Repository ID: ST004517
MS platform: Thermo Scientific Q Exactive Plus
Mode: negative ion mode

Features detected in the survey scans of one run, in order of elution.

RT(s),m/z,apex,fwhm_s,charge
76,376.0997,5.9e5,3,-
76,503.1614,5.8e5,3,1
76,242.1148,5.5e5,2,-
76,218.0671,5.5e5,2,-
76,473.1511,5.3e5,2,-
76,233.0779,5.2e5,3,-
76,204.0514,5.1e5,2,-
76,155.0098,5.0e5,3,-
76,723.2198,4.9e5,2,-
76,234.0620,4.8e5,2,-
76,235.0460,4.8e5,2,-
76,216.0513,4.7e5,3,-
76,318.0944,4.6e5,3,-
76,274.1047,4.5e5,3,-
76,201.0881,4.5e5,4,-
76,505.1430,4.5e5,2,-
76,305.0181,4.5e5,2,-
76,389.1314,4.3e5,3,-
76,318.1307,4.3e5,3,-
76,114.0559,4.3e5,2,-
76,304.1150,4.3e5,3,-
76,635.2039,4.1e5,2,-
76,515.1252,4.1e5,2,-
76,591.1774,4.0e5,2,-
76,237.0617,3.9e5,7,-
76,346.1255,3.9e5,3,-
76,337.0783,3.9e5,2,-
76,253.1195,3.6e5,4,-
76,187.0362,3.5e5,4,-
76,405.1150,3.3e5,2,-
76,311.0986,3.3e5,2,-
76,541.1048,3.3e5,2,-
76,371.1198,3.2e5,3,-
76,116.0352,3.2e5,3,-
76,265.0931,3.1e5,3,-
76,278.0520,3.1e5,2,-
76,158.0459,3.1e5,2,-
76,359.1572,3.0e5,10,-
76,342.1417,2.9e5,2,-
76,221.0303,2.9e5,4,-
76,419.1427,2.9e5,2,-
76,322.1156,2.9e5,2,-
76,1035.3664,2.8e5,3,1
76,899.3402,2.8e5,2,-
76,461.1522,2.8e5,2,-
76,373.1363,2.7e5,2,-
76,337.1141,2.7e5,2,-
76,145.0142,2.7e5,3,-
76,345.1417,2.7e5,2,-
76,137.0356,2.6e5,3,-
76,476.1643,2.6e5,2,-
76,316.1150,2.6e5,2,-
76,348.1048,2.6e5,3,-
76,189.0517,2.5e5,3,-
76,231.0621,2.5e5,2,-
76,273.1095,2.5e5,2,-
76,311.0378,2.5e5,2,-
76,280.0498,2.5e5,2,-
76,431.1410,2.5e5,4,-
76,358.1258,2.5e5,2,-
76,219.0511,2.4e5,3,-
76,195.0334,2.3e5,3,-
76,459.1357,2.3e5,3,-
76,290.0708,2.3e5,2,-
76,193.0718,2.3e5,3,-
76,325.1149,2.2e5,2,-
76,329.1101,2.2e5,2,-
76,247.0936,2.2e5,4,-
76,367.1245,2.1e5,2,-
76,477.1477,2.1e5,2,-
76,403.1469,2.1e5,2,-
76,491.1273,2.1e5,2,-
76,586.1754,2.0e5,3,-
76,444.1372,2.0e5,2,-
76,281.0878,2.0e5,3,-
76,347.1210,1.9e5,3,-
76,809.2793,1.9e5,3,-
76,941.3363,1.9e5,3,-
76,186.0772,1.9e5,3,-
76,490.1433,1.8e5,3,-
76,447.1370,1.8e5,3,-
76,232.0465,1.8e5,2,-
76,368.1575,1.8e5,2,-
76,413.1301,1.7e5,2,-
76,989.3566,1.7e5,3,-
76,415.1460,1.6e5,5,-
76,283.1038,1.6e5,5,-
76,357.1052,1.6e5,3,-
76,139.0513,1.6e5,5,-
76,244.0465,1.6e5,2,-
76,404.1310,1.5e5,2,-
76,272.0890,1.5e5,3,-
76,331.1260,1.5e5,3,-
76,110.0246,1.4e5,4,-
76,154.0146,1.3e5,3,-
76,97.4393,1.3e5,6,-
76,171.0777,1.2e5,2,-
76,442.1570,1.1e5,3,-
76,375.1156,1.1e5,4,-
76,451.1220,1.1e5,8,-
76,265.0564,1.0e5,4,-
77,215.1039,1.1e6,3,-
77,201.0381,8.8e5,5,-
77,307.0606,6.4e5,3,-
77,177.0405,6.0e5,5,-
77,85.0295,5.9e5,3,-
77,289.0676,5.6e5,3,-
77,187.0725,5.5e5,3,-
77,172.0617,4.9e5,5,-
77,204.0878,4.8e5,4,-
77,269.0880,4.2e5,6,1
77,382.1258,3.8e5,3,-
77,414.1630,3.6e5,3,-
77,185.0933,3.2e5,3,-
77,332.1464,3.2e5,9,-
77,160.0438,3.1e5,4,-
77,295.1036,3.0e5,6,-
77,260.0777,2.9e5,7,-
77,122.0247,2.9e5,3,-
77,373.2093,2.8e5,4,-
77,360.1415,2.7e5,6,-
77,350.1098,2.5e5,2,-
77,288.1203,2.4e5,3,-
77,855.3118,2.4e5,3,-
77,344.1099,2.4e5,3,-
77,300.0836,2.3e5,3,-
77,477.0498,2.2e5,3,-
77,295.0940,2.2e5,3,-
77,231.9676,2.1e5,3,-
77,357.1416,2.1e5,3,-
77,159.0298,2.1e5,3,-
77,677.2137,1.7e5,3,-
77,258.0622,1.5e5,3,-
77,677.1779,1.5e5,3,-
77,445.1565,1.4e5,3,-
77,641.5760,1.3e5,4,-
77,114.0196,1.3e5,3,-
77,276.0725,1.2e5,6,-
77,198.0409,1.2e5,3,-
77,292.0676,1.1e5,2,-
77,182.0461,4.9e5,3,-
78,266.0783,1.1e6,4,-
78,89.0202,3.7e5,6,-
78,415.0679,1.8e5,3,-
78,215.0563,1.0e5,6,-
79,731.1524,2.0e5,6,1
79,229.0330,1.5e5,7,-
79,243.9681,1.4e5,6,-
79,515.1608,1.3e5,8,-
79,429.1253,1.2e5,7,-
80,267.1464,8.5e5,5,1
80,286.1046,3.6e5,6,1
80,277.0866,2.2e5,4,-
80,89.0217,1.8e5,4,-
80,320.0626,1.6e5,5,-
80,306.0581,1.4e5,7,-
80,258.1825,1.2e5,4,-
80,292.0803,1.1e5,4,-
81,383.1223,4.9e5,3,-
81,133.0507,4.9e5,5,-
81,226.0358,3.9e5,10,1
81,372.1050,3.1e5,4,-
81,305.0668,3.0e5,10,-
81,179.0213,2.6e5,4,-
81,225.0882,2.4e5,9,-
81,201.1247,2.1e5,9,-
81,183.0299,1.9e5,10,-
81,361.1408,3.9e5,4,-
81,221.0061,3.7e5,5,-
81,340.1402,3.0e5,4,-
81,373.1730,2.7e5,6,1
81,249.0981,2.6e5,4,-
81,323.0985,2.6e5,9,-
81,248.0539,2.5e5,4,-
81,314.0995,2.1e5,5,-
81,226.0722,1.4e5,4,-
81,163.0401,1.4e5,4,-
81,230.0670,1.2e5,5,-
81,360.1301,1.2e5,4,-
81,312.0952,1.1e5,4,-
82,164.0718,7.5e5,9,1
82,310.0351,2.3e5,5,-
82,285.0730,1.8e5,5,-
82,237.0518,1.2e5,3,-
82,362.1392,1.2e5,21,-
82,320.0751,1.0e5,4,-
83,174.0773,9.3e5,5,1
83,213.0518,3.4e5,9,-
83,88.0404,1.9e5,8,-
83,169.0620,1.8e5,5,-
83,495.0864,1.8e5,4,-
83,418.1101,1.2e5,5,-
84,258.1461,8.6e5,8,1
84,130.0510,7.4e5,6,-
84,365.0657,3.2e5,4,-
84,304.1515,2.6e5,6,-
84,185.0066,1.4e5,6,-
84,284.1252,1.1e5,13,-
85,219.0775,2.3e5,6,-
85,318.1671,1.2e5,5,-
